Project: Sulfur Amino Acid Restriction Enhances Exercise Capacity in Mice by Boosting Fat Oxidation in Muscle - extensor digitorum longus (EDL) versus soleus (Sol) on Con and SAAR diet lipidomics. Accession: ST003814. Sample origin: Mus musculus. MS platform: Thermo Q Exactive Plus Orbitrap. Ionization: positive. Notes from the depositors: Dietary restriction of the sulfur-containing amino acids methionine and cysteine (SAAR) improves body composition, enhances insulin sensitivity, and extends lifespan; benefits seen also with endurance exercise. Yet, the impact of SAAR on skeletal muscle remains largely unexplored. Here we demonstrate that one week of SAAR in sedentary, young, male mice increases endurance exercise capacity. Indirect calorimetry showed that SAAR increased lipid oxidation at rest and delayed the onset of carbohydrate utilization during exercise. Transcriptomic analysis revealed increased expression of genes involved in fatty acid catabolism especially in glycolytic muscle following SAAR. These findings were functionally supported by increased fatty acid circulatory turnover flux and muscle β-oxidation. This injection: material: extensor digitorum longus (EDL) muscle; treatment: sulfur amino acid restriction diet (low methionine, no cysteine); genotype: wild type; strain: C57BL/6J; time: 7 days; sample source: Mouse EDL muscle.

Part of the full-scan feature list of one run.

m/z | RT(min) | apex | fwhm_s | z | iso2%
798.652 | 18.25 | 2.5e5 | 7 | - | -
757.702 | 18.25 | 2.3e5 | 46 | - | -
862.894 | 18.25 | 2.1e5 | 8 | - | -
610.555 | 18.25 | 1.9e5 | 7 | - | -
816.663 | 18.25 | 1.9e5 | 6 | - | -
539.483 | 18.27 | 8.4e5 | 10 | 1 | -
780.756 | 18.27 | 6.8e5 | 217 | - | -
806.723 | 18.27 | 4.8e5 | 13 | 1 | -
748.684 | 18.27 | 3.8e5 | 123 | - | -
790.704 | 18.27 | 3.3e5 | 20 | 1 | -
556.508 | 18.27 | 2.4e5 | 11 | - | -
584.540 | 18.27 | 2.4e5 | 8 | - | -
784.779 | 18.27 | 2.0e5 | 78 | - | -
605.501 | 18.27 | 2.0e5 | 123 | - | -
622.650 | 18.30 | 5.8e5 | 22 | 1 | -
692.728 | 18.30 | 4.3e5 | 54 | - | -
465.377 | 18.30 | 3.8e5 | 144 | - | -
647.934 | 18.30 | 2.6e5 | 10 | - | -
939.758 | 18.30 | 2.2e5 | 29 | - | -
774.661 | 18.30 | 2.0e5 | 21 | - | -
935.811 | 18.32 | 1.1e6 | 17 | 1 | -
918.812 | 18.32 | 4.6e5 | 28 | 1 | -
542.493 | 18.32 | 3.9e5 | 10 | - | -
525.467 | 18.34 | 1.4e6 | 10 | 1 | -
627.463 | 18.34 | 1.3e6 | 18 | 1 | 9
891.569 | 18.34 | 9.1e5 | 13 | 1 | -
814.446 | 18.34 | 5.6e5 | 11 | 1 | -
605.624 | 18.34 | 4.3e5 | 27 | 1 | -
812.489 | 18.34 | 2.8e5 | 11 | - | -
542.515 | 18.34 | 2.8e5 | 8 | - | -
489.225 | 18.34 | 2.1e5 | 192 | - | -
871.738 | 18.34 | 2.0e5 | 10 | - | -
828.700 | 18.37 | 4.6e5 | 8 | 1 | -
727.579 | 18.37 | 4.4e5 | 8 | 1 | -
556.530 | 18.39 | 4.6e5 | 10 | 1 | -
300.232 | 18.41 | 4.8e5 | 10 | - | -
419.243 | 18.41 | 3.1e5 | 157 | - | -
844.738 | 18.41 | 2.7e5 | 17 | 1 | -
970.843 | 18.41 | 2.1e5 | 24 | 1 | -
832.739 | 18.41 | 2.1e5 | 15 | - | -
888.765 | 18.44 | 1.4e6 | 17 | 1 | -
314.248 | 18.44 | 3.2e5 | 11 | - | -
724.645 | 18.44 | 2.9e5 | 14 | 1 | -
255.211 | 18.44 | 2.2e5 | 11 | - | -
377.196 | 18.44 | 2.2e5 | 161 | - | -
614.514 | 18.44 | 2.0e5 | 6 | - | -
600.557 | 18.44 | 1.9e5 | 15 | - | -
988.789 | 18.46 | 5.1e5 | 8 | 1 | -
960.823 | 18.46 | 5.0e5 | 11 | - | -
901.684 | 18.46 | 4.8e5 | 10 | 1 | -
451.487 | 18.46 | 4.2e5 | 10 | - | -
812.675 | 18.46 | 3.6e5 | 13 | 1 | -
613.272 | 18.46 | 3.0e5 | 222 | - | -
381.167 | 18.46 | 2.6e5 | 179 | - | -
468.514 | 18.46 | 2.3e5 | 7 | - | -
402.208 | 18.46 | 2.2e5 | 70 | - | -
974.773 | 18.46 | 2.1e5 | 7 | 1 | -
694.707 | 18.46 | 2.0e5 | 13 | - | -
914.781 | 18.48 | 1.1e6 | 20 | 1 | -
377.215 | 18.48 | 5.0e5 | 147 | - | -
918.922 | 18.48 | 4.1e5 | 50 | 1 | -
832.884 | 18.48 | 3.6e5 | 8 | 1 | -
870.754 | 18.48 | 2.9e5 | 15 | 1 | -
712.645 | 18.51 | 1.2e6 | 10 | - | -
436.269 | 18.51 | 1.2e6 | 175 | 1 | -
750.661 | 18.51 | 5.7e5 | 14 | 1 | -
399.178 | 18.51 | 5.4e5 | 157 | - | -
833.605 | 18.51 | 2.4e5 | 7 | - | -
428.337 | 18.51 | 1.9e5 | 172 | - | -
858.754 | 18.51 | 1.9e5 | 11 | - | -
654.603 | 18.53 | 3.9e5 | 8 | - | -
892.724 | 18.53 | 2.6e5 | 13 | 1 | -
522.525 | 18.53 | 2.6e5 | 10 | - | -
749.831 | 18.53 | 2.4e5 | 27 | - | -
894.813 | 18.53 | 2.2e5 | 17 | 1 | -
540.535 | 18.55 | 1.1e6 | 10 | 1 | -
607.494 | 18.55 | 7.2e5 | 7 | 1 | -
776.677 | 18.55 | 5.8e5 | 15 | 1 | -
465.503 | 18.55 | 3.7e5 | 18 | 1 | -
546.285 | 18.55 | 2.8e5 | 192 | - | -
256.263 | 18.55 | 2.1e5 | 25 | - | -
598.577 | 18.58 | 6.3e5 | 8 | 1 | -
702.649 | 18.58 | 5.2e5 | 8 | - | -
555.513 | 18.58 | 3.5e5 | 14 | - | -
482.529 | 18.58 | 2.2e5 | 14 | - | -
590.427 | 18.58 | 2.0e5 | 119 | - | -
853.681 | 18.60 | 8.7e5 | 11 | 1 | 90
636.665 | 18.60 | 5.4e5 | 31 | - | -
968.912 | 18.60 | 5.3e5 | 11 | 1 | -
828.686 | 18.60 | 4.4e5 | 7 | 1 | -
455.315 | 18.60 | 4.2e5 | 8 | - | -
811.914 | 18.60 | 3.4e5 | 8 | - | -
581.550 | 18.60 | 3.3e5 | 8 | - | -
591.441 | 18.60 | 3.1e5 | 7 | - | -
251.128 | 18.60 | 2.3e5 | 7 | - | -
838.749 | 18.60 | 2.3e5 | 21 | - | -
698.666 | 18.60 | 2.0e5 | 13 | - | -
854.702 | 18.62 | 1.1e6 | 10 | 1 | 37
713.550 | 18.62 | 8.5e5 | 8 | 1 | -
603.441 | 18.62 | 7.3e5 | 8 | 1 | -
